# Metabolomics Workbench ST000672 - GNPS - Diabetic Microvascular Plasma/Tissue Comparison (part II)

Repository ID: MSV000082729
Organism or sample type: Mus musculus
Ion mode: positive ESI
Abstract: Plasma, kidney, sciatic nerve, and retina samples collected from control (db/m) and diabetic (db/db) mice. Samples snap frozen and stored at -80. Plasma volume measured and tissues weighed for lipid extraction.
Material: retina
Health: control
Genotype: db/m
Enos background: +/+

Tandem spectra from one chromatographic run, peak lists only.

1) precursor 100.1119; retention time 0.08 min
msms = [(53.039, 4.2), (55.055, 100.0), (83.083, 77.4), (100.109, 94.2)]

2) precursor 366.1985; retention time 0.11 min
msms = [(88.113, 32.9), (201.049, 8.5), (223.104, 6.7), (223.116, 5.0), (279.093, 100.0), (282.183, 10.2), (349.299, 6.4)]

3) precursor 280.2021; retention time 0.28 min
msms = [(88.110, 9.9), (98.972, 100.0), (99.975, 24.7), (113.055, 10.8), (149.018, 36.3), (150.020, 32.4), (158.990, 37.3), (159.026, 41.3), (159.992, 31.4), (160.029, 40.3), (196.099, 10.9), (201.037, 17.2), (202.041, 43.7), (206.076, 7.4), (210.113, 6.3), (219.045, 8.9), (220.011, 6.6), (220.048, 18.7), (220.084, 18.9), (238.146, 23.1), (252.158, 8.2), (263.138, 10.2)]

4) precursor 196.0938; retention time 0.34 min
msms = [(59.050, 6.8), (69.959, 10.6), (73.027, 35.4), (95.021, 6.6), (102.127, 16.7), (109.036, 7.1), (112.046, 69.8), (113.946, 99.3), (131.958, 10.2), (133.060, 7.8), (133.079, 19.5), (137.035, 6.9), (151.090, 17.1), (154.055, 8.4), (154.090, 99.7), (154.970, 100.0), (161.053, 22.0), (178.043, 10.2), (178.077, 6.2), (178.117, 12.4), (179.083, 63.9), (179.117, 30.6)]

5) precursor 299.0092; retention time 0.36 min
msms = [(135.003, 100.0), (187.000, 3.2), (217.006, 7.0), (217.081, 16.6), (299.009, 54.9)]

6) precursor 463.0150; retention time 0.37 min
msms = [(135.003, 52.3), (186.995, 3.9), (217.005, 5.2), (217.082, 15.6), (269.002, 4.9), (299.009, 100.0), (299.081, 5.9), (299.124, 6.6), (381.087, 13.9), (463.015, 51.6)]

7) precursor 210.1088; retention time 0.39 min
msms = [(57.039, 0.5), (58.067, 1.6), (59.053, 5.6), (73.030, 1.2), (87.050, 2.7), (87.984, 1.3), (88.977, 2.6), (109.043, 1.4), (117.091, 5.8), (126.066, 2.7), (148.117, 1.7), (150.001, 2.9), (151.106, 1.3), (168.114, 6.5), (175.097, 1.8), (192.102, 1.9), (193.102, 1.8), (193.142, 12.3), (210.109, 100.0)]

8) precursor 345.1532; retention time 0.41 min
msms = [(104.992, 28.5), (180.979, 4.7), (262.981, 100.0), (328.082, 5.5)]

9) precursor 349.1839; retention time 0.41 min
msms = [(104.992, 2.4), (128.954, 3.2), (184.976, 2.8), (188.943, 3.3), (206.950, 2.5), (266.968, 2.4), (266.981, 5.3), (267.059, 13.2), (267.115, 6.8), (267.156, 5.5), (278.219, 2.7), (288.957, 2.1), (289.110, 2.3), (289.136, 4.2), (289.163, 2.8), (296.229, 3.7), (314.243, 2.9), (331.152, 4.7), (332.193, 4.7), (332.240, 2.0), (332.277, 2.5), (349.189, 100.0)]

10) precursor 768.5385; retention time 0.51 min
msms = [(376.259, 100.0), (393.285, 77.4), (751.511, 20.3), (768.536, 22.3)]

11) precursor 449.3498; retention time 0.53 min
msms = [(74.099, 12.3), (376.259, 10.9), (449.349, 100.0)]

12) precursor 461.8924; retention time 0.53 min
msms = [(76.080, 7.8), (119.086, 63.2), (120.092, 26.9), (123.112, 9.9), (136.086, 20.8), (415.212, 27.2), (416.218, 100.0), (416.244, 9.1), (417.215, 88.4), (445.113, 9.4), (445.196, 9.4)]

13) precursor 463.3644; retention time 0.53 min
msms = [(88.114, 70.5), (376.258, 15.7), (463.364, 100.0)]

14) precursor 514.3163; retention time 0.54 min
msms = [(83.087, 1.5), (100.113, 13.6), (119.086, 6.0), (135.081, 1.6), (281.138, 1.2), (415.212, 13.0), (512.682, 0.8), (514.317, 100.0)]

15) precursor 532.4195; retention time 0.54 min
msms = [(118.124, 3.5), (140.146, 12.0), (157.135, 2.9), (157.171, 83.9), (398.229, 5.1), (532.424, 100.0)]

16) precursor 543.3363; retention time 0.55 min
msms = [(129.105, 9.1), (140.145, 7.0), (157.097, 5.2), (157.171, 100.0), (168.118, 3.2), (409.162, 54.6), (437.190, 62.0), (483.096, 9.1), (526.318, 3.8)]

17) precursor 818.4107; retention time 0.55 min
msms = [(119.086, 11.1), (135.081, 3.2), (281.138, 5.4), (387.180, 26.9), (404.206, 16.5), (415.212, 100.0), (432.239, 52.5), (818.410, 46.5)]

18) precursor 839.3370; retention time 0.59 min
msms = [(88.113, 3.1), (425.136, 4.1), (453.168, 13.5), (463.365, 85.6), (464.369, 100.0), (839.340, 3.0)]

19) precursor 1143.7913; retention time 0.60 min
msms = [(376.260, 60.0), (393.287, 98.0), (751.512, 32.5), (768.538, 100.0), (1143.790, 34.1)]

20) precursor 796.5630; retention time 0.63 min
msms = [(376.259, 43.8), (409.162, 18.6), (410.164, 20.2), (421.318, 100.0), (796.572, 13.5)]

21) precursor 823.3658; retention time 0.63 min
msms = [(409.163, 25.6), (437.194, 100.0), (823.360, 35.5)]

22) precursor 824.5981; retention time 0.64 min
msms = [(409.161, 25.5), (410.165, 21.6), (437.193, 100.0), (438.196, 98.0), (449.348, 64.2), (824.608, 7.6)]

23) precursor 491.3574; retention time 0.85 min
msms = [(59.064, 5.2), (100.113, 5.8), (308.197, 17.5), (311.184, 2.3), (351.127, 1.8), (369.142, 2.3), (374.247, 14.6), (377.325, 2.6), (392.252, 44.3), (394.348, 1.7), (418.303, 1.9), (431.150, 3.1), (431.202, 2.6), (431.247, 4.2), (474.313, 1.5), (491.360, 100.0)]

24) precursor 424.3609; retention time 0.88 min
msms = [(88.113, 12.8), (89.062, 10.9), (100.112, 7.8), (130.934, 2.6), (133.085, 13.3), (177.111, 4.6), (208.171, 2.7), (230.264, 3.5), (239.149, 75.4), (322.990, 2.5), (323.187, 3.3), (325.279, 3.3), (337.222, 2.8), (343.195, 3.4), (364.208, 3.5), (365.143, 4.4), (375.789, 3.6), (389.269, 4.5), (389.301, 3.6), (407.271, 12.7), (407.338, 42.5), (424.358, 100.0)]

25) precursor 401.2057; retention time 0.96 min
msms = [(59.062, 51.3), (88.114, 38.3), (89.116, 10.3), (89.126, 1.5), (210.125, 3.6), (258.969, 16.5), (271.158, 8.1), (272.154, 2.7), (296.862, 7.1), (296.960, 14.0), (340.960, 12.1), (341.090, 25.0), (356.912, 7.8), (401.209, 100.0)]

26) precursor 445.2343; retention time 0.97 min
msms = [(59.064, 100.0), (102.126, 27.3), (143.029, 36.4), (147.118, 16.4), (175.150, 26.8), (185.122, 43.7), (189.042, 57.4), (202.957, 4.8), (214.955, 19.8), (242.125, 5.3), (255.077, 10.8), (267.209, 5.5), (296.996, 52.4), (298.166, 5.8), (324.960, 12.2), (340.918, 12.5), (353.188, 56.3), (382.933, 13.2), (384.937, 19.9), (428.306, 45.5)]

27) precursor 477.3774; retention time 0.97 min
msms = [(88.115, 1.3), (100.112, 0.8), (102.129, 23.4), (327.019, 1.4), (390.236, 1.7), (417.185, 1.6), (477.377, 100.0)]

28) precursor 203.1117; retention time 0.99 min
msms = [(82.999, 100.0), (98.976, 17.6), (101.009, 74.8), (101.953, 11.9), (142.978, 18.8), (143.030, 28.2), (143.055, 57.4), (161.092, 20.0), (168.063, 15.3), (203.111, 36.4)]

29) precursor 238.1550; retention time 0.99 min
msms = [(84.083, 17.8), (87.045, 4.7), (88.111, 21.5), (88.123, 4.7), (95.025, 5.6), (98.971, 3.8), (112.049, 6.0), (137.034, 8.1), (137.041, 3.0), (137.106, 5.9), (154.099, 6.3), (155.082, 6.3), (155.120, 6.3), (168.111, 4.9), (179.117, 3.4), (179.159, 5.1), (193.162, 7.0), (196.107, 22.5), (196.144, 39.5), (196.925, 8.9), (221.155, 5.6), (238.155, 100.0)]

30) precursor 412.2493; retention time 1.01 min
msms = [(55.058, 3.3), (88.114, 15.3), (100.113, 72.7), (199.143, 2.8), (247.943, 2.4), (291.929, 6.8), (325.234, 7.2), (325.275, 12.6), (325.300, 2.7), (339.206, 15.6), (339.216, 23.4), (371.162, 19.9), (377.313, 10.7), (395.271, 4.0), (412.247, 100.0)]

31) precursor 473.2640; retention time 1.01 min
msms = [(59.063, 100.0), (73.034, 13.5), (88.113, 9.9), (102.123, 21.2), (123.110, 5.8), (230.244, 71.7), (352.931, 88.7), (400.213, 31.5), (456.279, 11.2)]

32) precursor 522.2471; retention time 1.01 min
msms = [(105.068, 13.9), (119.047, 5.8), (129.058, 3.2), (265.112, 10.2), (385.165, 6.5), (479.214, 3.1), (505.224, 100.0), (522.251, 58.3)]

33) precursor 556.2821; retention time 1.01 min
msms = [(119.085, 3.2), (133.087, 3.9), (215.046, 3.2), (230.247, 3.5), (257.138, 5.2), (333.120, 3.2), (371.228, 17.7), (380.144, 5.2), (393.146, 33.9), (433.177, 10.6), (511.223, 100.0), (556.280, 71.8)]

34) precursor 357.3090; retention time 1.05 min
msms = [(59.063, 100.0), (88.116, 55.2), (89.125, 15.3), (102.132, 8.2), (121.069, 8.9), (166.092, 15.7), (176.949, 10.8), (227.127, 24.5), (228.136, 12.3), (234.902, 18.6), (255.176, 25.9), (255.942, 19.5), (255.960, 6.5), (296.963, 7.0), (298.174, 28.0), (338.978, 7.5), (339.242, 14.9), (340.264, 15.0)]

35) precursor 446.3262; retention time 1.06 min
msms = [(59.064, 3.2), (60.087, 1.7), (81.073, 0.7), (85.032, 2.9), (88.109, 0.7), (119.084, 1.3), (135.126, 0.9), (175.114, 0.6), (175.148, 1.5), (192.173, 0.7), (245.159, 1.1), (255.085, 1.2), (296.170, 3.2), (297.987, 1.7), (317.178, 0.9), (356.156, 3.7), (388.227, 12.9), (405.303, 5.2), (413.215, 2.0), (413.234, 3.9), (429.329, 1.0), (446.322, 100.0)]

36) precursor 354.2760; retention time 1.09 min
msms = [(59.051, 3.1), (59.064, 5.8), (88.113, 100.0), (100.113, 3.2), (252.167, 3.4), (253.125, 3.9), (270.137, 3.6), (271.124, 3.6), (337.178, 4.5), (337.219, 4.0), (354.277, 65.6)]

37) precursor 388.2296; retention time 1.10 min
msms = [(88.113, 3.8), (105.071, 3.4), (117.072, 3.1), (119.089, 8.9), (121.100, 4.1), (129.056, 5.3), (133.107, 4.1), (173.130, 3.6), (174.059, 4.2), (175.147, 11.7), (185.129, 3.3), (200.076, 2.3), (203.178, 3.9), (211.149, 4.4), (218.194, 3.3), (243.209, 4.2), (259.185, 3.3), (267.210, 6.2), (296.166, 20.0), (371.242, 6.9), (371.314, 13.7), (388.228, 100.0)]

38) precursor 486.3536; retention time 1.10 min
msms = [(88.114, 39.3), (100.113, 22.3), (371.220, 2.4), (385.178, 1.2), (387.171, 2.5), (469.183, 18.5), (486.352, 100.0)]

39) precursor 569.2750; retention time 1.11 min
msms = [(125.000, 3.9), (184.073, 100.0), (185.075, 22.2), (551.329, 8.9), (569.268, 4.7)]

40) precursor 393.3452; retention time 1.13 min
msms = [(302.189, 7.1), (320.257, 3.1), (376.260, 100.0), (393.346, 25.9)]

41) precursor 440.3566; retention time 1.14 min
msms = [(88.115, 5.9), (89.064, 2.3), (100.115, 2.1), (102.127, 4.5), (102.137, 1.8), (133.086, 5.4), (177.107, 2.4), (259.949, 7.2), (283.179, 4.5), (380.011, 4.7), (423.238, 9.2), (423.290, 4.9), (423.319, 7.2), (423.336, 40.5), (440.351, 100.0)]

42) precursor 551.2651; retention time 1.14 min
msms = [(59.063, 10.0), (119.090, 4.2), (120.091, 2.7), (129.053, 1.9), (266.109, 2.1), (382.165, 1.3), (399.169, 2.0), (400.169, 0.7), (400.186, 3.3), (413.307, 2.0), (413.324, 5.9), (491.160, 3.0), (534.257, 20.7), (551.269, 100.0)]

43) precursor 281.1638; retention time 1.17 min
msms = [(57.073, 5.7), (58.075, 4.3), (98.980, 4.8), (100.978, 5.4), (121.028, 5.8), (122.030, 3.1), (123.034, 6.5), (149.022, 42.6), (150.026, 73.6), (151.028, 100.0), (161.001, 3.6), (180.032, 3.1), (197.111, 13.2), (198.123, 4.3), (206.094, 6.5), (207.095, 14.3), (239.107, 4.0), (239.143, 4.0), (281.163, 35.6)]

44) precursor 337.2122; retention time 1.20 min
msms = [(59.064, 75.8), (98.980, 6.5), (152.042, 6.1), (157.014, 6.2), (167.086, 8.5), (208.180, 2.4), (211.154, 9.5), (214.950, 9.6), (216.948, 18.1), (236.141, 3.8), (296.166, 8.5), (337.213, 100.0)]

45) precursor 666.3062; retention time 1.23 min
msms = [(104.109, 3.9), (184.077, 3.3), (367.190, 14.3), (394.304, 0.9), (423.225, 1.9), (503.177, 3.9), (503.193, 4.5), (550.264, 8.8), (550.284, 3.1), (551.551, 1.1), (563.130, 2.4), (606.227, 1.7), (606.287, 28.6), (666.307, 100.0)]

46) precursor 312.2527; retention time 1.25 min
msms = [(57.069, 8.3), (59.059, 12.7), (84.084, 3.8), (100.113, 5.5), (109.062, 5.7), (121.069, 9.1), (123.079, 6.1), (127.085, 14.0), (165.095, 21.2), (173.128, 10.9), (183.102, 96.3), (191.174, 15.2), (221.130, 47.1), (228.137, 4.2), (239.130, 4.3), (242.191, 4.3), (294.302, 18.9), (295.136, 9.5), (295.196, 100.0), (295.218, 63.9), (295.247, 4.7)]

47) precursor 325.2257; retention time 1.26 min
msms = [(88.112, 12.8), (118.066, 4.0), (124.108, 1.6), (176.106, 39.6), (176.127, 1.2), (208.163, 3.5), (223.103, 3.3), (224.115, 1.7), (226.185, 3.9), (238.157, 2.8), (283.157, 1.9), (283.177, 1.2), (290.226, 4.1), (308.246, 6.1), (325.225, 100.0)]

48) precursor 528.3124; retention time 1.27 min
msms = [(385.271, 17.9), (386.279, 14.8), (387.281, 100.0), (510.294, 3.7)]

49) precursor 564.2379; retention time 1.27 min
msms = [(279.123, 3.1), (367.192, 14.9), (413.198, 7.3), (503.187, 100.0), (503.226, 5.3), (521.206, 3.0), (547.275, 7.4), (564.243, 38.8)]

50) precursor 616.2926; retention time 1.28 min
msms = [(88.113, 23.9), (494.163, 6.1), (557.169, 18.5), (570.237, 6.6), (599.225, 18.0), (616.300, 100.0)]

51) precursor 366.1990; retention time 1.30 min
msms = [(88.113, 69.2), (139.013, 3.6), (181.064, 6.9), (201.048, 11.3), (223.103, 5.1), (223.114, 4.2), (265.128, 3.6), (279.094, 100.0), (348.285, 4.8), (349.197, 6.6), (349.276, 8.6), (366.199, 49.0)]

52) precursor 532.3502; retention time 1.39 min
msms = [(89.062, 5.7), (133.086, 12.6), (239.152, 7.9), (285.285, 3.2), (389.284, 9.2), (390.277, 12.4), (391.276, 36.3), (403.237, 5.2), (435.369, 100.0), (452.391, 76.3), (471.239, 3.0), (489.259, 3.1), (515.357, 21.2)]

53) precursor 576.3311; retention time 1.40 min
msms = [(88.113, 23.5), (133.087, 1.1), (164.011, 1.3), (283.179, 0.9), (285.277, 1.3), (413.284, 1.0), (435.248, 4.3), (455.936, 1.3), (479.186, 1.1), (479.394, 17.9), (487.227, 1.6), (496.417, 30.3), (516.122, 1.2), (516.239, 1.0), (533.213, 1.8), (533.237, 5.5), (559.380, 2.2), (576.333, 100.0)]

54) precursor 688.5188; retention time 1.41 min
msms = [(89.062, 0.5), (133.088, 2.0), (177.111, 2.5), (221.140, 1.3), (262.050, 2.6), (309.191, 0.6), (397.220, 0.6), (459.260, 0.7), (503.306, 13.1), (505.339, 1.4), (547.334, 0.7), (547.362, 0.7), (591.423, 2.1), (670.386, 0.8), (671.489, 6.2), (671.512, 0.5), (688.519, 100.0)]

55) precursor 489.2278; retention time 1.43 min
msms = [(59.062, 1.5), (83.053, 1.8), (88.115, 2.7), (100.109, 3.9), (105.071, 22.6), (119.049, 2.1), (181.051, 5.9), (210.119, 2.1), (211.055, 3.5), (211.063, 2.1), (239.098, 2.3), (249.112, 5.4), (360.202, 3.7), (369.156, 13.0), (369.175, 10.1), (383.164, 4.7), (392.336, 8.0), (429.223, 5.4), (429.276, 2.0), (471.330, 2.1), (472.331, 8.8), (489.227, 100.0)]

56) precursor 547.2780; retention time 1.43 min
msms = [(59.064, 4.2), (89.061, 3.3), (133.086, 7.1), (165.092, 3.2), (184.074, 7.3), (247.204, 3.9), (248.209, 4.3), (291.230, 8.0), (292.232, 7.7), (318.256, 3.5), (403.232, 6.4), (404.234, 12.4), (529.375, 4.1), (530.376, 100.0), (547.281, 37.4)]

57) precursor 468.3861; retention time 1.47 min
msms = [(88.112, 1.4), (89.060, 4.6), (133.084, 7.6), (177.111, 9.2), (184.073, 2.3), (283.175, 47.1), (283.199, 2.2), (367.202, 1.6), (451.269, 3.7), (451.368, 18.6), (468.391, 100.0)]

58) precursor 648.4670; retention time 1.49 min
msms = [(89.060, 0.7), (102.128, 0.8), (133.084, 2.5), (165.092, 1.0), (177.108, 0.7), (235.134, 0.8), (261.224, 1.8), (305.249, 3.6), (463.343, 0.6), (491.282, 3.5), (543.382, 1.5), (587.415, 1.3), (631.441, 19.4), (648.462, 100.0)]

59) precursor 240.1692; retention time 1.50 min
msms = [(84.081, 4.7), (85.040, 57.9), (88.119, 5.3), (105.036, 5.8), (111.058, 4.8), (127.086, 100.0), (139.087, 6.7), (147.105, 4.1), (149.026, 11.0), (153.102, 9.8), (155.046, 8.4), (155.117, 9.2), (158.009, 4.3), (171.080, 4.4), (180.982, 25.1), (195.128, 8.7), (195.139, 4.7), (198.095, 9.6), (198.120, 15.0), (198.133, 4.8), (223.120, 13.3), (223.148, 8.4)]

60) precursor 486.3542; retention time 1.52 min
msms = [(88.113, 100.0), (100.114, 20.1), (296.298, 7.2), (315.177, 4.0), (360.912, 6.4), (366.005, 4.8), (367.198, 50.6), (368.189, 6.4), (368.202, 19.8), (383.124, 3.3), (387.183, 9.9), (399.254, 20.1), (425.987, 3.5), (426.150, 3.5), (441.317, 26.4), (468.247, 7.3), (469.185, 7.3), (469.333, 5.4), (484.807, 3.7)]
